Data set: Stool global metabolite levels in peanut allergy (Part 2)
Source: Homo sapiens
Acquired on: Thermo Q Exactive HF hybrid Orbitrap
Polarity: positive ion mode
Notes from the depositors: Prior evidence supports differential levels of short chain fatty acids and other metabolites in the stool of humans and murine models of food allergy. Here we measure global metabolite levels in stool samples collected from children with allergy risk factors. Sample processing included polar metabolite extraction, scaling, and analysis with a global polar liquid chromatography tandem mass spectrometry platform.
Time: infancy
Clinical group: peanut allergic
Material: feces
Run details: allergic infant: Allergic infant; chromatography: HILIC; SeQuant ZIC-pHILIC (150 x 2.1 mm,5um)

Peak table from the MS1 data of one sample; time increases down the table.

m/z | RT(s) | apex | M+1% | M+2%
279.1279 | 547 | 2.9e5 | - | -
240.1082 | 547 | 2.9e5 | - | -
173.0926 | 547 | 2.6e5 | - | -
152.1284 | 547 | 2.1e5 | - | -
236.1851 | 547 | 1.6e5 | - | -
205.0825 | 547 | 1.4e5 | - | -
77.0920 | 548 | 5.7e5 | - | -
176.1283 | 548 | 5.6e5 | - | -
144.1025 | 548 | 4.4e5 | - | -
240.1103 | 548 | 3.6e5 | - | -
159.1134 | 548 | 3.4e5 | - | -
344.1321 | 548 | 3.1e5 | 15 | -
128.0709 | 548 | 2.6e5 | - | -
220.1174 | 548 | 1.9e5 | - | -
145.6640 | 548 | 1.7e5 | - | -
146.5007 | 548 | 1.6e5 | - | -
84.0451 | 548 | 1.5e5 | - | -
250.1387 | 550 | 1.0e6 | 6 | -
118.0635 | 550 | 1.0e6 | - | -
217.1555 | 550 | 8.6e5 | - | -
114.0667 | 550 | 7.9e5 | 12 | -
246.0383 | 550 | 4.5e5 | - | -
82.0658 | 550 | 4.1e5 | - | -
207.1065 | 550 | 3.8e5 | - | -
246.1765 | 550 | 3.2e5 | - | -
146.0177 | 550 | 2.7e5 | - | -
145.6624 | 550 | 2.4e5 | - | -
123.0972 | 550 | 2.4e5 | - | -
260.1227 | 550 | 2.3e5 | - | -
89.1081 | 550 | 2.2e5 | - | -
127.1234 | 550 | 1.9e5 | - | -
477.2185 | 550 | 1.8e5 | - | -
274.1020 | 550 | 1.7e5 | - | -
444.2059 | 550 | 1.6e5 | - | -
348.0990 | 550 | 1.5e5 | - | -
240.0855 | 550 | 1.4e5 | - | -
73.0290 | 550 | 1.4e5 | - | -
250.1406 | 552 | 1.1e6 | 6 | -
218.1026 | 552 | 9.7e5 | - | -
174.1129 | 552 | 5.4e5 | - | -
147.0786 | 552 | 5.2e5 | - | -
268.0915 | 552 | 5.2e5 | - | -
135.1020 | 552 | 4.3e5 | - | -
133.0882 | 552 | 2.7e5 | - | -
146.1001 | 552 | 2.2e5 | - | -
119.0837 | 552 | 2.0e5 | - | -
244.1281 | 552 | 1.9e5 | - | -
234.0766 | 552 | 1.9e5 | - | -
150.0585 | 552 | 1.9e5 | - | -
491.2456 | 552 | 1.8e5 | - | -
274.1044 | 552 | 1.7e5 | - | -
204.1224 | 552 | 1.7e5 | - | -
414.1396 | 552 | 1.4e5 | - | -
147.0475 | 553 | 8.6e5 | - | -
268.0891 | 553 | 6.5e5 | - | -
217.1538 | 553 | 5.3e5 | - | -
125.0596 | 553 | 3.3e5 | - | -
260.1253 | 553 | 2.5e5 | - | -
448.2171 | 553 | 2.2e5 | - | -
97.0654 | 553 | 1.9e5 | - | -
158.0450 | 553 | 1.8e5 | - | -
118.1002 | 553 | 1.4e5 | - | -
192.1232 | 555 | 1.1e6 | - | -
302.2087 | 555 | 5.6e5 | - | -
114.0919 | 555 | 4.7e5 | - | -
125.0602 | 555 | 4.4e5 | - | -
187.1083 | 555 | 4.0e5 | - | -
184.0968 | 555 | 3.9e5 | - | -
261.1457 | 555 | 3.6e5 | - | -
244.1302 | 555 | 2.9e5 | - | -
294.1196 | 555 | 2.6e5 | - | -
262.1270 | 555 | 2.1e5 | - | -
146.0630 | 555 | 2.1e5 | - | -
491.2397 | 555 | 2.0e5 | - | -
134.0581 | 555 | 1.9e5 | - | -
171.1496 | 555 | 1.7e5 | - | -
268.1181 | 555 | 1.5e5 | - | -
220.0812 | 555 | 1.5e5 | - | -
116.0934 | 557 | 1.0e6 | - | -
497.1960 | 557 | 3.2e5 | - | -
302.2058 | 557 | 3.2e5 | - | -
173.0926 | 557 | 3.0e5 | - | -
133.0330 | 557 | 3.0e5 | - | -
263.0708 | 557 | 2.9e5 | - | -
297.0926 | 557 | 2.8e5 | - | -
294.1165 | 557 | 2.8e5 | - | -
234.1344 | 557 | 2.5e5 | - | -
271.0731 | 557 | 2.5e5 | - | -
203.1030 | 557 | 2.5e5 | - | -
276.1548 | 557 | 2.4e5 | 22 | -
297.0955 | 557 | 2.2e5 | - | -
216.0971 | 557 | 2.1e5 | - | -
262.1297 | 557 | 1.8e5 | - | -
277.1032 | 557 | 1.8e5 | - | -
216.0987 | 557 | 1.5e5 | - | -
212.0740 | 558 | 8.0e5 | 14 | -
248.1230 | 558 | 7.4e5 | - | -
147.0478 | 558 | 6.7e5 | - | -
248.1250 | 558 | 6.6e5 | - | -
261.1433 | 558 | 6.0e5 | - | -
